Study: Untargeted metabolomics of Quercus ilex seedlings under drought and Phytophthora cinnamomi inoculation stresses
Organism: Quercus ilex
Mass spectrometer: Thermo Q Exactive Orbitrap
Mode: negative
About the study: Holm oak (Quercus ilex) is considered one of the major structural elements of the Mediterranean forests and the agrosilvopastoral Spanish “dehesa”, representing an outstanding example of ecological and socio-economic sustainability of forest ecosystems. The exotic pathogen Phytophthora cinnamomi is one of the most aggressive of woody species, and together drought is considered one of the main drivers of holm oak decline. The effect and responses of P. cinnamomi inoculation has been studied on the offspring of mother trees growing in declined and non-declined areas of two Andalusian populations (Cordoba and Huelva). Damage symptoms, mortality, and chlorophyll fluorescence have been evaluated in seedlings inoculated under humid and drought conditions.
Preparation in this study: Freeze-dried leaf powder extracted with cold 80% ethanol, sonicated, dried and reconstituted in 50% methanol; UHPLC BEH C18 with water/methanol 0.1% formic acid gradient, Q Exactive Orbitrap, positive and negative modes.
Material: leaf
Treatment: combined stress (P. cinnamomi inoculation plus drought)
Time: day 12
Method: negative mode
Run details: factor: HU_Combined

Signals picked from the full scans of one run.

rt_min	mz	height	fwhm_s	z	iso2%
1.35	745.1811	2.2e6	3	1	8
1.36	282.0844	1.7e6	3	1	-
1.36	881.0460	1.1e6	4	1	13
1.36	346.0779	8.9e5	4	-	-
1.38	112.9814	2.1e6	5	-	-
1.38	142.9750	1.7e6	5	-	-
1.40	182.0459	3.7e6	5	1	-
1.41	685.1833	7.4e5	4	1	-
1.41	535.0622	1.2e6	3	2	-
1.41	523.0440	1.0e6	5	2	-
1.42	96.9601	2.9e6	8	-	-
1.42	533.0524	1.2e6	6	1	-
1.42	609.1251	1.1e6	5	1	-
1.44	581.0378	8.9e5	6	2	-
1.44	532.0494	5.7e6	8	2	-
1.45	441.0444	2.4e6	4	1	-
1.45	142.9750	1.8e6	3	-	-
1.46	186.0772	1.9e6	7	1	-
1.47	112.9817	2.2e6	12	-	-
1.48	147.0663	1.9e6	12	1	-
1.49	201.0405	1.8e6	10	1	-
1.49	407.0438	1.4e6	3	2	-
1.49	815.0953	8.1e5	4	1	16
1.50	602.5643	7.3e5	36	-	-
1.51	78.9590	5.3e6	9	-	-
1.51	205.0353	3.2e6	10	1	-
1.51	112.9823	2.4e6	7	-	-
1.51	694.0628	8.3e5	4	2	-
1.51	96.9601	2.9e6	3	-	-
1.51	197.0455	9.3e5	9	-	-
1.52	235.0459	1.2e6	6	1	-
1.52	473.1069	9.6e5	4	1	-
1.52	881.1936	8.3e5	7	-	-
1.52	421.1353	3.3e6	4	1	4
1.57	515.0165	3.0e6	4	2	-
1.57	465.0204	1.7e6	4	2	-
1.57	538.4894	1.5e6	4	2	-
1.57	933.5656	9.4e5	3	1	-
1.57	1031.0412	7.4e5	5	1	21
1.58	933.0642	5.3e6	4	1	15
1.58	78.9590	5.2e6	3	-	-
1.58	477.0193	3.4e6	4	2	-
1.58	112.9816	2.6e6	7	-	-
1.58	526.0074	2.0e6	5	2	-
1.58	142.9750	1.8e6	2	-	-
1.58	91.0037	7.0e6	19	-	-
1.58	633.0732	1.4e6	4	1	9
1.59	112.9820	2.6e6	9	-	-
1.61	265.0929	4.1e6	6	1	-
1.61	620.0731	8.4e5	3	-	-
1.61	363.0693	7.6e5	4	-	-
1.61	142.9750	1.8e6	5	-	-
1.61	550.0312	1.7e6	4	2	-
1.62	297.1190	7.9e5	7	-	-
1.64	78.9590	5.2e6	3	-	-
1.64	645.1883	2.1e6	4	1	9
1.65	602.0626	1.1e6	38	-	-
1.70	78.9590	5.6e6	4	-	-
1.70	112.9818	2.8e6	5	-	-
1.70	142.9750	1.9e6	6	-	-
1.71	315.0722	1.2e6	9	1	-
1.72	147.0662	2.8e6	8	1	-
1.72	96.9601	2.8e6	2	-	-
1.74	78.9590	5.1e6	3	-	-
1.74	881.0457	2.2e6	5	1	14
1.74	463.4920	7.5e5	5	-	-
1.75	536.0700	5.6e6	7	2	-
1.75	89.0244	1.5e6	3	-	-
1.77	112.9816	2.4e6	8	-	-
1.77	475.0337	1.1e6	5	1	-
1.78	142.9750	1.8e6	2	-	-
1.79	78.9590	5.3e6	3	-	-
1.79	317.0512	9.8e5	6	1	-
1.81	89.0244	1.6e6	8	-	-
1.81	164.0353	1.1e6	9	-	-
1.82	411.0238	1.8e6	5	1	-
1.82	325.1072	1.4e6	5	1	-
1.83	401.1088	2.7e6	6	1	-
1.85	167.0349	4.0e6	11	1	-
1.85	278.0281	1.0e6	8	-	-
1.85	123.0451	2.1e6	11	1	-
1.85	205.0353	1.7e6	13	1	-
1.86	451.1458	8.5e5	7	-	-
1.87	112.9819	2.3e6	9	-	-
1.87	142.9750	2.0e6	9	-	-
1.88	78.9590	5.6e6	3	-	-
1.88	112.9821	2.3e6	4	-	-
1.90	75.0087	7.6e5	4	-	-
1.91	112.9822	2.2e6	4	-	-
1.91	112.9814	2.5e6	5	-	-
1.94	865.1986	1.7e6	16	1	18
1.94	89.0244	1.5e6	2	-	-
1.94	112.9896	2.0e6	6	-	-
1.95	113.9888	6.7e6	19	-	-
1.95	176.9359	3.7e6	38	-	-
1.95	147.0662	1.1e6	9	1	-
1.95	75.0087	8.3e5	8	-	-
1.96	112.9817	2.6e6	5	-	-
1.96	142.9750	2.0e6	16	-	-
1.96	89.0244	1.5e6	5	-	-
1.98	78.9590	6.1e6	3	-	-
1.98	173.0818	1.0e6	16	-	-
1.99	196.8948	2.6e6	116	-	-
1.99	903.1262	7.7e5	7	-	-
1.99	113.9888	6.8e6	5	-	-
2.05	78.9590	5.6e6	4	-	-
2.06	112.9817	2.3e6	6	-	-
2.09	457.0600	8.0e5	8	1	-
2.10	75.0087	7.4e5	3	-	-
2.10	441.0444	2.2e6	9	1	5
2.11	89.0244	1.4e6	3	-	-
2.12	117.0556	1.7e6	11	-	-
2.14	112.9817	2.2e6	8	-	-
2.15	78.9590	5.8e6	2	-	-
2.15	112.9819	2.2e6	5	-	-
2.23	142.9750	1.7e6	4	-	-
2.26	89.0244	1.5e6	6	-	-
2.28	89.0244	1.3e6	2	-	-
2.28	100.9335	2.4e6	22	-	-
2.28	112.9822	2.0e6	5	-	-
2.28	142.9750	1.7e6	2	-	-
2.30	527.0646	5.6e6	16	2	-
2.30	576.0532	1.5e6	13	2	-
2.31	78.9590	5.8e6	6	-	-
2.32	96.9601	2.8e6	8	-	-
2.32	75.0087	7.3e5	3	-	-
2.33	89.0244	1.5e6	3	1	-
2.34	164.0717	8.3e5	16	-	-
2.36	112.9822	2.4e6	2	-	-
2.39	78.9590	5.4e6	2	-	-
2.39	89.0244	1.4e6	5	1	-
2.41	142.9750	2.1e6	12	-	-
2.41	112.9817	2.1e6	16	-	-
2.44	204.9022	1.2e6	79	-	-
2.44	78.9590	5.7e6	4	-	-
2.44	216.9283	4.7e6	84	-	-
2.44	176.9359	4.0e6	57	-	-
2.44	154.9282	9.3e5	43	-	-
2.45	75.0087	7.8e5	4	-	-
2.46	113.9888	6.4e6	25	-	-
2.46	112.9817	2.2e6	5	-	-
2.46	89.0244	1.4e6	2	-	-
2.47	241.8920	4.9e6	83	-	-
2.47	112.9816	2.4e6	12	-	-
2.47	239.9030	9.2e5	86	-	-
2.47	113.9888	6.7e6	2	-	-
2.48	78.9590	6.2e6	3	-	-
2.48	247.8578	9.0e5	66	-	-
2.50	285.9085	9.3e5	85	1	-
2.51	114.9339	7.9e5	101	-	-
2.51	75.0087	7.3e5	5	-	-
2.52	78.9590	5.8e6	2	-	-
2.52	100.9335	2.4e6	7	-	-
2.53	96.9602	2.5e6	3	-	-
2.53	284.9158	7.3e5	74	-	-
2.54	89.0244	1.4e6	4	1	-
2.57	78.9590	5.8e6	2	-	-
2.57	198.9363	2.8e6	105	-	-
2.57	291.8746	9.7e5	70	-	-
2.58	314.9053	1.4e6	79	-	-
2.58	117.9286	1.7e6	108	-	-
2.60	89.0244	1.4e6	3	-	-
2.61	100.9335	2.2e6	3	-	-
2.61	134.8946	1.2e6	70	-	-
2.62	113.9887	6.6e6	8	-	-
2.62	78.9590	6.0e6	2	-	-
2.62	112.9819	2.4e6	5	-	-
2.65	96.9603	1.9e6	2	-	-
2.66	78.9590	5.5e6	2	-	-
2.66	96.9601	2.4e6	3	-	-
2.66	113.9888	6.0e6	3	-	-
2.66	89.0244	1.4e6	1	-	-
2.66	309.8794	9.7e5	72	-	-
2.66	198.9179	8.0e5	82	-	-
2.67	153.0193	5.4e6	21	-	-
2.69	96.9603	2.3e6	2	-	-
2.69	100.9335	2.3e6	6	-	-
2.70	89.0244	1.5e6	2	1	-
2.70	78.9590	5.3e6	2	-	-
2.72	89.0244	1.6e6	8	-	-
2.72	75.0087	8.3e5	5	-	-
2.73	131.0349	1.3e6	12	1	-
2.74	78.9590	4.9e6	2	-	-
2.75	403.0435	6.2e6	10	1	-
2.75	112.9897	2.2e6	52	-	-
2.75	373.0538	1.5e6	9	1	-
2.75	131.0349	1.3e6	4	-	-
2.75	423.0019	8.0e5	10	1	-
2.75	303.0509	3.3e6	11	-	-
2.75	420.0628	1.3e6	10	-	-
2.76	343.0399	7.3e5	11	1	-
2.76	112.9818	2.5e6	5	-	-
2.76	341.0430	2.5e6	11	-	-
2.76	75.0087	8.4e5	3	-	-
2.77	419.0595	7.0e6	10	-	-
2.77	142.9750	1.8e6	26	-	-
2.83	112.9816	2.6e6	8	-	-
2.83	248.9603	9.6e5	38	-	-
2.83	113.9888	6.7e6	1	-	-
2.83	78.9590	5.4e6	3	-	-
2.83	207.9311	4.9e6	102	-	-
2.83	100.9335	2.7e6	6	-	-
2.83	96.9602	1.8e6	2	-	-
2.85	235.9260	7.0e6	103	1	-
2.85	113.9887	7.0e6	1	-	-
2.86	78.9590	5.3e6	3	-	-
2.86	100.9335	2.7e6	2	-	-
2.86	112.9897	2.2e6	45	-	-
2.86	145.9307	1.4e6	93	-	-
2.86	232.9443	1.1e6	101	-	-
2.86	212.9108	8.5e5	74	-	-
2.87	75.0087	7.6e5	2	-	-
2.87	112.9822	2.8e6	5	-	-
2.89	75.0087	7.6e5	64	-	-
2.90	401.1087	3.1e6	4	1	-
2.90	89.0244	1.4e6	13	-	-
2.91	78.9590	4.5e6	3	-	-
2.91	473.1067	2.1e6	4	1	-
2.91	96.9601	1.9e6	4	-	-
2.91	489.1227	7.5e5	4	1	-
2.93	112.9816	2.9e6	8	-	-
2.94	174.9560	1.7e6	66	-	-
2.96	78.9590	4.5e6	34	-	-
2.96	173.0818	3.7e6	4	1	-
2.96	100.9335	2.8e6	6	-	-
2.96	112.9819	2.6e6	13	-	-
2.99	295.1032	4.1e6	3	1	2
2.99	591.1147	1.4e6	6	-	-
2.99	390.1041	9.2e5	3	1	-
2.99	661.1177	7.5e5	5	1	-
2.99	691.1071	2.8e6	6	1	9
3.01	100.9336	2.5e6	48	-	-
3.02	483.0782	9.4e5	3	1	-
3.05	782.0607	2.7e6	3	2	-
3.05	351.1295	9.5e5	3	1	-
3.06	585.0588	1.3e6	3	2	-
3.07	547.0611	1.1e6	3	2	-
3.07	535.0623	8.8e5	3	2	-
3.07	585.5288	7.3e5	3	2	-
3.09	423.0337	3.8e6	3	1	-
3.09	439.0494	1.7e6	3	1	-
3.10	197.0455	8.7e5	3	-	-
3.10	323.0408	7.4e5	4	1	21
3.11	773.0918	1.4e6	2	2	-
3.12	147.0662	6.9e6	2	-	-
3.13	503.1177	4.0e6	3	1	5
3.13	405.1402	2.0e6	3	1	-
3.13	519.1330	1.4e6	3	1	-
3.13	479.1407	9.0e5	3	1	-
3.14	441.1170	7.5e5	4	1	29
3.15	112.9820	2.2e6	10	-	-
3.16	230.0128	1.1e6	5	-	-
3.16	795.0829	9.1e5	2	2	-
3.17	475.0337	2.6e6	2	2	-
3.17	643.1283	9.4e5	2	1	-
3.17	731.0501	7.2e5	2	1	-
3.18	591.1567	5.9e6	2	1	6
3.18	316.0328	4.0e6	2	2	-
3.18	882.1970	9.1e5	3	-	-
3.19	701.0712	1.5e6	2	2	-
3.20	735.0540	2.7e6	2	2	-
3.20	697.0563	2.0e6	2	2	-
3.20	685.0575	1.4e6	3	2	-
3.20	76.2322	8.9e5	2	-	-
3.21	843.0972	1.1e6	2	2	-
3.22	198.0772	3.9e6	3	1	-
3.22	156.0666	3.4e6	7	-	-
3.23	528.0360	1.2e6	3	2	-
3.23	550.0314	4.1e6	2	2	-
3.23	680.1016	4.1e6	3	2	-
3.24	309.1191	4.2e6	4	1	-
3.24	782.0608	3.9e6	2	2	-
3.24	672.1043	1.2e6	2	2	-
3.24	123.0451	1.0e6	3	-	-
3.24	783.5686	9.2e5	3	1	-
3.26	659.0480	1.0e6	2	2	-
3.28	754.0916	8.8e5	4	1	-
3.28	318.1009	1.3e6	5	1	-
3.28	481.1388	1.2e6	3	1	-
3.28	363.1297	8.0e5	3	-	-
3.29	597.1069	7.7e5	2	2	-
3.30	611.0665	3.8e6	5	2	-
3.30	671.0969	2.2e6	2	2	-
3.32	830.0975	2.4e6	5	2	-
3.32	112.9823	2.1e6	3	-	-
3.33	323.1346	2.1e6	6	1	-
3.33	401.1088	3.0e6	3	1	-
3.33	897.1888	8.2e5	3	1	18
3.34	487.1096	4.0e6	3	1	5
3.34	112.9816	2.2e6	8	-	-
3.34	112.9822	2.0e6	1	-	-
3.34	881.0459	1.8e6	3	1	12
3.34	783.5702	1.6e6	2	1	-
3.34	305.1605	9.0e5	5	1	-
3.34	585.0864	8.5e5	3	1	-
3.35	483.0782	1.4e6	3	1	-
3.36	218.1033	2.3e6	5	1	-
3.36	592.1223	7.3e5	4	2	-
3.37	514.0387	1.1e6	3	2	-
3.39	335.1347	7.5e5	3	1	-
3.39	497.1303	2.2e6	3	1	6
3.39	549.1024	7.5e5	3	1	-
3.40	576.1273	3.4e6	4	2	-
3.40	117.0556	3.4e6	4	1	-
3.40	748.1100	1.4e6	3	2	-
3.40	299.0772	1.5e6	5	1	-
3.41	405.0497	4.8e6	3	1	4
3.41	443.1771	1.6e6	3	1	-
3.42	91.0036	6.5e6	7	-	-
3.42	475.0338	2.8e6	5	2	-
3.42	112.9821	2.0e6	1	-	-
3.42	541.0260	1.1e6	3	2	-
3.42	221.9467	7.5e5	34	-	-
3.42	536.0701	2.8e6	3	2	-
3.42	533.0703	1.3e6	4	1	9
3.44	112.9818	2.0e6	7	-	-
3.45	184.0615	7.8e5	6	-	-
3.45	849.1288	1.4e6	3	1	13
3.45	279.1085	8.3e5	6	1	-
3.46	610.0598	2.0e6	3	2	-
3.47	327.0509	4.1e6	3	1	-
3.47	561.0652	3.8e6	3	1	6
3.47	509.0934	1.7e6	3	1	7
3.47	531.0755	9.1e5	4	1	-
3.48	316.0328	4.3e6	3	2	-
3.48	451.1247	2.4e6	3	1	5
3.48	112.9817	2.1e6	4	-	-
3.48	834.1102	1.0e6	3	2	-
3.48	731.0504	8.5e5	3	1	-
3.50	112.9818	2.2e6	4	-	-
3.50	647.0476	8.6e5	4	1	-
3.50	405.0825	1.3e6	7	1	-
3.50	686.0650	1.2e6	3	-	-
3.51	659.0599	1.2e6	3	2	-
3.51	601.0548	4.6e6	3	2	-
3.51	662.0419	1.9e6	5	2	-
3.52	651.5214	2.4e6	4	2	-
3.52	609.0521	9.7e5	3	2	-
3.54	204.0301	2.4e6	6	1	-
3.54	617.0690	1.1e6	3	2	-
3.54	433.0986	9.9e5	2	1	-
3.55	881.1937	3.5e6	3	1	17
3.55	467.1195	2.2e6	2	1	4
3.55	112.9818	2.2e6	3	-	-
3.55	481.1386	1.2e6	2	1	-
3.56	211.0612	1.6e6	4	1	-
3.56	216.9283	9.6e5	4	-	-
3.57	164.9569	4.1e6	5	-	-
3.57	620.0730	1.0e6	3	2	-
3.57	112.9822	2.1e6	4	-	-
3.58	353.0877	3.1e6	4	1	4
3.58	584.1250	1.8e6	7	2	-
3.58	663.1359	9.6e5	3	2	-
3.58	313.0565	9.4e5	4	1	-
3.59	754.0916	1.5e6	5	2	-
3.59	593.1300	4.9e6	4	1	6
3.60	475.0337	3.3e6	3	2	-
3.60	419.0984	1.4e6	7	-	-
3.60	951.0747	1.4e6	2	1	13
3.60	606.1617	9.7e5	2	1	-
3.60	279.1084	8.8e5	4	1	-
3.61	443.1771	1.4e6	3	1	-
3.61	137.0243	2.0e6	2	-	-
3.62	576.1266	2.6e6	3	2	-
3.63	145.0505	8.0e5	4	-	-
3.63	671.0974	1.1e6	2	2	-
3.63	183.0298	1.1e6	4	1	-
3.63	723.1567	1.1e6	3	1	-
3.64	91.0036	6.9e6	9	-	-
3.64	113.9888	6.5e6	43	-	-
3.64	137.0243	2.3e6	3	1	-
3.64	676.1151	3.0e6	6	-	-
3.64	465.1038	1.3e6	5	1	-
3.65	645.1227	2.6e6	5	1	12
3.65	691.1288	1.3e6	5	1	-
3.65	953.1418	8.1e5	3	2	-
3.65	203.0561	1.6e6	3	1	-
3.65	599.1167	1.5e6	6	1	10
3.66	613.1122	9.1e5	5	-	-
3.67	865.1986	5.5e6	5	1	17
3.67	708.0789	2.2e6	2	2	-
3.67	433.0775	3.1e6	3	1	-
3.67	112.9822	2.2e6	3	-	-
3.67	112.9816	1.9e6	7	-	-
3.67	463.0885	1.2e6	5	1	-
3.67	509.0934	8.9e5	4	1	-
3.68	479.0831	2.4e6	4	1	-
3.68	437.1088	1.6e6	4	1	-
3.68	531.0546	1.2e6	2	1	-
3.68	483.0781	1.2e6	3	1	-
3.68	327.0509	1.1e6	4	1	-
3.68	389.1453	8.0e5	3	1	-
3.68	745.1405	1.3e6	2	1	13
3.69	746.0944	6.6e6	3	2	-
3.69	686.0653	2.2e6	2	2	-
3.69	754.0918	1.6e6	2	-	-
3.69	728.1563	1.0e6	22	2	-
3.69	361.0776	7.4e5	3	1	-
3.70	153.0193	6.8e6	4	1	-
3.70	881.1936	3.3e6	2	1	17
